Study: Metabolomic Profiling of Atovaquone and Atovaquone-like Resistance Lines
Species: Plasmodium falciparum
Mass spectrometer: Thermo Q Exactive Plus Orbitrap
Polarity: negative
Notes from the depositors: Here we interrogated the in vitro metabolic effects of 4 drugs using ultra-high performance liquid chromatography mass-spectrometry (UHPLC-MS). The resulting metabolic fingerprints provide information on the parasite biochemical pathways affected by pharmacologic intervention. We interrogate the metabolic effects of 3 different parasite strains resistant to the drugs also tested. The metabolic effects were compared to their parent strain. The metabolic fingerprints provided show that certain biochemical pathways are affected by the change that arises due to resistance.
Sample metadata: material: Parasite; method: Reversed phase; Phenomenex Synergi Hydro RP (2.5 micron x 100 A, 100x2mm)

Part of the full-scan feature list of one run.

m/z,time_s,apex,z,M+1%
204.904,431,4.9e5,-,-
161.894,431,3.6e5,-,-
158.893,431,3.2e5,-,-
162.893,431,8.8e5,-,-
302.066,431,3.8e5,-,-
326.110,431,3.5e5,1,12
202.903,431,3.4e5,-,-
198.905,431,3.3e5,-,-
307.158,432,7.4e5,1,14
201.904,433,3.3e5,-,-
178.973,433,1.1e6,-,-
265.148,434,7.0e6,1,13
353.200,434,9.1e5,1,17
309.174,435,1.9e6,-,-
89.024,436,1.4e7,1,4
157.012,436,8.1e5,-,-
253.030,436,5.8e5,1,8
397.226,436,3.8e5,-,-
208.983,436,3.6e5,-,-
115.021,436,3.5e5,-,-
171.027,437,4.3e6,1,5
146.983,437,1.5e6,1,4
201.038,437,1.1e6,1,6
247.013,437,3.7e5,-,-
154.928,440,5.0e5,-,-
195.811,440,9.1e5,-,-
199.805,440,5.4e5,-,-
92.928,440,5.3e5,-,-
186.966,440,5.2e5,-,-
130.944,440,3.9e5,-,-
197.808,441,1.1e6,-,-
160.842,441,6.6e5,-,-
94.925,441,3.6e5,-,-
162.839,441,6.0e5,-,-
192.958,441,4.3e5,-,-
115.921,441,3.4e5,-,-
116.929,444,1.2e6,-,-
94.981,444,3.2e5,-,-
210.038,446,3.5e5,-,-
128.035,447,3.1e6,1,6
110.985,452,7.5e5,-,-
149.024,452,3.6e5,-,-
116.972,454,1.6e6,-,-
118.969,454,5.6e5,-,-
119.035,454,5.0e5,-,-
159.102,464,8.9e5,-,-
291.007,469,3.4e5,-,-
131.010,470,3.4e5,-,-
112.986,477,4.2e5,-,-
160.998,478,8.3e5,1,5
141.017,481,3.5e7,-,-
103.040,481,5.9e6,1,4
121.029,481,4.2e6,1,8
223.020,481,3.4e6,1,7
185.043,481,3.0e6,-,-
306.076,481,1.4e6,1,13
156.991,481,1.2e6,-,-
129.056,481,4.5e5,-,-
155.071,481,4.4e5,-,-
135.045,481,4.3e5,-,-
171.139,481,3.2e5,-,-
145.050,482,8.4e5,1,9
127.001,488,3.9e6,1,3
305.023,488,8.9e5,-,-
215.054,488,5.3e5,-,-
142.020,494,1.5e6,1,19
155.002,494,1.3e6,-,-
194.095,494,1.0e6,-,-
209.004,494,7.9e5,-,-
267.046,494,4.6e5,-,-
196.092,494,3.4e5,-,-
227.067,499,4.7e5,-,-
143.991,510,7.3e5,-,-
174.002,510,3.5e5,-,-
146.966,510,3.4e5,-,-
87.009,521,1.3e6,1,4
115.040,522,4.6e5,-,-
216.051,522,3.8e5,-,-
169.012,523,6.3e5,-,-
113.022,531,3.4e5,-,-
188.056,531,3.3e5,-,-
158.118,563,1.0e6,1,11
181.009,565,4.6e5,-,-
215.185,603,1.1e6,-,-
296.184,610,1.2e6,-,-
310.169,610,3.7e5,-,-
214.181,611,7.9e6,-,-
184.062,630,4.2e5,1,8
137.025,638,5.3e5,1,9
171.066,640,9.4e5,1,9
117.056,640,5.4e5,1,6
145.051,640,4.0e5,-,-
127.040,641,7.1e5,1,5
210.150,641,5.6e5,1,13
381.010,642,6.6e5,1,10
299.006,643,2.9e6,1,9
201.026,643,6.3e5,1,6
284.991,643,5.5e5,1,8
217.003,643,1.6e7,1,7
202.988,643,1.7e6,1,5
316.979,643,6.4e5,1,9
314.979,643,3.6e5,1,9
220.996,643,3.5e5,1,7
231.979,643,3.2e5,-,-
374.993,644,8.3e5,1,12
247.014,644,4.2e5,1,8
261.029,644,3.4e5,1,10
372.171,644,6.2e5,1,16
234.976,645,3.8e6,1,7
232.975,646,2.0e6,1,7
296.184,664,1.1e6,1,16
126.020,664,5.3e5,1,6
310.169,664,3.7e5,-,-
117.019,676,2.6e6,1,5
199.023,676,3.2e5,1,6
139.999,683,3.5e5,-,-
233.103,693,1.4e6,1,12
209.059,694,4.0e5,-,-
141.056,694,3.9e5,-,-
141.055,696,4.1e5,-,-
227.041,704,5.9e5,1,6
232.119,707,3.5e5,-,-
194.095,718,6.5e5,-,-
183.027,721,8.9e5,1,7
218.140,722,3.5e6,1,12
246.171,725,6.3e5,-,-
169.048,728,4.4e6,-,-
245.034,728,8.5e5,-,-
154.087,728,7.3e5,-,-
129.056,730,4.8e5,-,-
170.052,736,3.2e5,1,12
197.080,738,7.7e5,-,-
200.166,738,9.6e5,1,11
251.051,738,6.3e5,-,-
131.035,740,4.2e5,-,-
138.056,744,4.1e6,1,8
172.098,744,2.7e6,-,-
182.046,744,8.9e5,1,7
264.049,744,4.7e5,1,13
244.192,750,3.3e5,-,-
191.092,753,9.2e5,-,-
159.030,757,4.2e5,1,7
303.229,757,3.5e5,1,17
187.061,760,5.8e5,1,9
133.014,762,3.3e5,-,-
145.051,768,1.6e6,1,6
167.033,768,3.4e5,-,-
147.066,768,3.6e5,-,-
258.207,770,1.1e6,1,16
117.056,774,1.2e6,1,6
112.040,775,3.3e5,-,-
145.087,780,3.7e6,1,8
228.197,780,2.0e6,1,15
159.066,780,1.1e6,1,7
338.067,780,8.3e5,1,11
227.090,780,4.9e5,1,9
150.056,782,3.9e5,-,-
145.014,788,4.6e5,-,-
274.166,789,8.2e5,-,-
112.986,790,2.6e6,1,2
194.989,790,3.2e5,-,-
129.019,793,1.3e6,1,5
269.088,796,6.0e5,-,-
191.092,796,5.1e6,1,9
161.082,797,1.1e6,1,8
230.176,800,1.7e6,-,-
158.082,800,3.6e5,1,6
143.071,806,2.0e6,1,8
141.056,806,9.9e5,1,8
168.067,806,7.0e5,-,-
225.074,806,3.2e5,1,9
149.024,809,3.8e5,1,10
232.979,814,5.0e5,-,-
213.075,818,3.3e5,1,9
131.071,819,1.3e6,1,6
189.077,819,5.4e5,1,9
129.056,822,4.6e5,-,-
139.040,822,3.8e5,1,9
198.077,824,4.3e5,1,8
214.181,825,1.1e7,1,12
373.307,825,4.0e5,1,21
158.119,826,7.3e5,-,-
201.077,828,2.0e6,1,10
197.043,829,4.5e5,-,-
115.040,831,2.6e6,-,-
129.092,832,6.2e5,1,8
202.108,833,4.1e5,1,10
194.927,834,4.0e5,-,-
155.071,835,1.5e7,1,9
271.057,835,3.5e6,1,11
111.082,835,1.9e6,1,8
237.074,835,6.9e5,1,11
348.185,835,5.1e5,1,17
216.909,835,4.0e5,-,-
178.963,835,3.7e5,-,-
141.056,835,8.0e5,-,-
208.062,837,4.8e5,-,-
191.092,839,5.4e5,-,-
260.150,839,3.9e5,1,13
215.056,839,3.5e5,1,11
